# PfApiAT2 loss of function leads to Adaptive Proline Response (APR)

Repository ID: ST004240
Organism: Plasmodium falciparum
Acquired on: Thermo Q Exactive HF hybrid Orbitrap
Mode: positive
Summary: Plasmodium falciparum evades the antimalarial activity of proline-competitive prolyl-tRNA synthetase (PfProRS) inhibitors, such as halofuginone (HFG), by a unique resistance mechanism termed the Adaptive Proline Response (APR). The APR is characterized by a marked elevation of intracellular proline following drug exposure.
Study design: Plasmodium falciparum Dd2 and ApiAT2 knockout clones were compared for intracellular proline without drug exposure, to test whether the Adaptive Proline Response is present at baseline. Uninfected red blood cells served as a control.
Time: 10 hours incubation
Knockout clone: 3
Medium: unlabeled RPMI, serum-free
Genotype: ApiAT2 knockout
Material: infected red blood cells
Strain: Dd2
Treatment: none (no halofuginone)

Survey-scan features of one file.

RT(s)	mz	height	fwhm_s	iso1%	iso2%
112	672.629	3.4e5	3	-	-
112	668.594	1.7e6	3	50	-
112	670.610	1.6e6	3	45	-
112	98.984	8.5e5	3	-	-
112	279.112	7.4e5	5	-	-
112	655.275	4.0e5	5	39	-
112	616.602	3.7e5	3	43	-
112	71.845	3.4e5	2	-	-
112	253.180	3.2e5	6	-	-
112	620.597	1.4e6	3	43	14
112	211.109	1.4e6	3	9	-
112	644.597	8.1e5	3	55	-
112	155.047	5.7e5	3	-	-
112	626.587	5.1e5	3	51	-
112	454.173	3.8e5	5	28	-
112	642.578	3.2e5	3	43	-
112	174.149	2.8e5	3	-	-
113	602.587	1.1e6	3	43	13
113	597.270	1.1e6	3	41	8
113	455.225	1.0e6	4	22	-
113	269.164	6.6e5	3	18	-
113	415.232	4.9e5	3	21	-
113	448.186	4.5e5	4	23	-
113	634.612	3.6e5	3	46	-
113	618.581	3.4e5	3	46	-
113	625.264	3.2e5	7	-	-
113	663.242	9.2e5	5	40	-
113	74.096	9.0e5	8	-	-
113	760.583	4.7e5	1	-	-
113	450.269	4.4e5	4	26	-
113	241.108	1.3e6	4	-	-
113	508.208	1.3e6	4	29	-
113	432.191	1.2e6	4	27	-
113	178.086	5.4e5	3	-	-
113	496.244	3.1e5	3	-	-
113	195.138	2.9e5	6	-	-
114	510.224	3.7e5	2	29	-
114	441.209	3.2e5	3	-	-
114	255.159	2.8e5	6	-	-
114	611.249	2.9e6	8	39	-
115	564.534	6.0e5	3	40	-
115	566.550	5.5e5	2	38	-
115	546.524	5.4e5	2	38	-
115	633.231	7.0e5	5	43	-
115	536.504	8.3e5	3	47	-
115	556.441	3.4e5	2	28	-
115	289.273	3.1e5	4	-	-
115	267.112	3.0e5	3	-	-
115	274.164	2.8e5	3	-	-
116	399.250	1.1e6	2	18	-
116	540.536	5.6e5	3	-	-
116	506.493	3.2e5	3	-	-
116	524.503	3.2e5	2	-	-
116	368.389	2.9e5	2	-	-
116	703.706	1.3e6	2	50	15
116	518.493	9.9e5	3	35	-
116	560.501	7.6e5	3	45	-
116	352.356	5.0e5	3	-	-
116	558.485	3.0e5	2	46	-
116	275.258	6.1e5	3	-	-
116	510.488	5.4e5	3	36	-
116	388.354	5.0e5	2	-	-
116	541.539	3.6e5	2	-	-
116	340.356	3.0e6	3	26	-
116	492.477	7.4e5	2	35	-
116	339.327	5.6e5	2	-	-
116	136.021	3.8e5	3	-	-
116	197.173	2.8e5	15	-	-
117	75.074	2.3e6	2	-	-
117	409.174	1.3e6	3	-	-
117	75.185	1.0e6	3	-	-
117	75.073	7.8e5	2	-	-
117	303.304	5.2e5	3	-	-
117	254.248	4.3e5	3	-	-
117	337.637	3.7e5	3	-	-
117	268.263	3.2e5	4	-	-
117	75.184	3.2e5	2	-	-
117	84.584	1.4e6	4	-	-
117	84.835	4.1e5	4	-	-
117	724.526	3.4e5	2	67	-
117	339.053	3.3e5	4	-	-
118	376.297	8.0e5	2	-	-
118	244.190	3.0e6	3	15	-
118	387.192	2.8e6	3	22	-
118	209.153	8.7e5	4	-	-
118	408.307	7.4e5	3	31	-
118	191.143	5.3e5	4	-	-
118	193.159	4.9e5	4	-	-
118	299.139	4.4e5	9	-	-
118	163.148	4.1e5	3	-	-
118	240.232	3.7e5	4	-	-
118	245.175	3.5e5	4	-	-
118	673.659	1.3e6	3	42	-
118	324.325	8.1e5	3	28	-
118	208.169	7.7e5	3	18	-
118	120.056	6.0e5	3	-	-
118	173.132	3.9e5	3	-	-
118	561.310	2.8e5	4	-	-
118	337.329	2.6e6	7	-	-
118	649.655	2.9e5	3	-	-
119	358.308	7.4e5	3	29	-
119	250.177	2.9e5	4	-	-
119	542.249	5.4e5	3	50	-
119	325.118	5.1e5	9	-	-
119	671.644	3.1e5	2	39	-
119	356.291	2.9e5	2	-	-
119	647.644	2.4e6	3	43	-
119	312.325	2.0e6	3	23	-
119	478.197	1.1e6	4	32	-
119	319.299	7.6e5	7	25	-
119	547.519	3.5e5	2	-	-
119	293.283	3.4e5	2	-	-
119	247.227	3.3e5	3	-	-
119	509.279	3.2e5	6	-	-
119	308.294	1.2e6	3	26	-
119	368.338	3.1e5	3	-	-
120	367.335	7.0e5	3	-	-
120	192.138	9.9e5	3	17	-
120	376.318	2.0e6	3	25	-
120	282.279	1.5e6	3	26	-
121	284.294	8.9e5	3	18	-
121	333.299	5.0e5	2	-	-
121	306.279	3.6e5	3	-	-
121	347.315	3.6e5	3	-	-
121	374.302	2.0e6	3	25	-
121	212.201	1.3e6	3	13	-
121	532.355	6.5e5	3	31	-
121	395.363	5.6e5	2	24	-
121	399.394	5.6e5	2	26	-
121	224.092	5.5e5	3	-	-
121	397.378	4.9e5	2	33	-
121	287.139	4.4e5	3	23	-
121	350.326	4.4e5	3	18	-
121	343.164	4.3e5	4	-	-
121	227.128	4.1e5	5	-	-
121	340.320	4.1e5	3	25	-
121	364.341	4.0e5	3	-	-
121	595.255	3.7e5	2	40	-
121	152.070	3.6e5	5	-	-
121	359.159	3.6e5	2	-	-
121	280.263	3.4e5	5	29	-
122	228.232	4.8e5	3	22	-
122	253.143	2.8e5	5	-	-
122	173.154	2.8e5	2	-	-
122	319.284	1.9e6	2	20	-
122	336.311	1.3e6	2	19	-
122	249.206	1.2e6	2	13	-
122	256.263	9.3e5	2	19	-
122	278.247	8.1e5	3	20	-
122	151.096	3.6e5	3	-	-
122	307.247	1.1e6	2	-	-
122	169.086	7.6e5	4	-	-
122	345.144	6.1e5	5	-	-
122	627.244	5.7e5	3	38	-
122	599.249	4.8e5	4	-	-
122	285.123	3.5e5	4	-	-
122	414.321	3.5e5	2	-	-
122	113.060	3.3e5	6	-	-
122	600.353	3.0e5	3	-	-
122	324.274	3.0e5	2	-	-
123	400.305	1.1e6	2	23	-
123	225.148	4.5e5	4	-	-
123	371.123	4.2e5	2	22	-
123	283.153	3.2e5	5	-	-
123	123.081	1.6e6	6	-	-
123	324.289	1.0e6	3	28	-
123	166.086	1.0e6	2	-	-
123	366.300	1.0e6	3	21	-
123	291.253	6.6e5	2	19	-
123	382.315	3.5e5	3	-	-
123	99.044	3.3e5	6	-	-
123	308.279	3.2e5	2	-	-
123	181.122	3.0e5	7	-	-
123	631.275	2.1e6	2	39	8
123	250.177	2.0e6	2	-	-
123	291.216	1.3e6	2	15	-
123	183.102	8.9e5	5	-	-
123	200.201	6.6e5	3	-	-
123	97.065	5.4e5	5	-	-
123	329.149	5.2e5	5	-	-
123	233.174	4.5e5	2	-	-
123	363.310	4.4e5	2	-	-
123	394.352	4.2e5	2	-	-
123	494.192	4.0e5	4	-	-
123	165.091	3.9e5	6	-	-
123	332.294	3.7e5	3	-	-
123	283.144	3.3e5	2	-	-
123	408.368	2.9e5	2	-	-
123	178.086	2.9e5	4	-	-
123	370.331	1.4e6	2	23	-
123	348.289	1.1e6	3	26	-
123	251.164	8.5e5	4	-	-
123	613.265	8.1e5	2	37	-
123	298.274	7.9e5	2	-	-
123	121.101	7.8e5	3	-	-
123	115.076	6.9e5	4	-	-
123	496.208	6.8e5	2	28	-
123	293.195	6.7e5	2	-	-
123	267.159	6.7e5	4	-	-
123	101.060	6.6e5	3	-	-
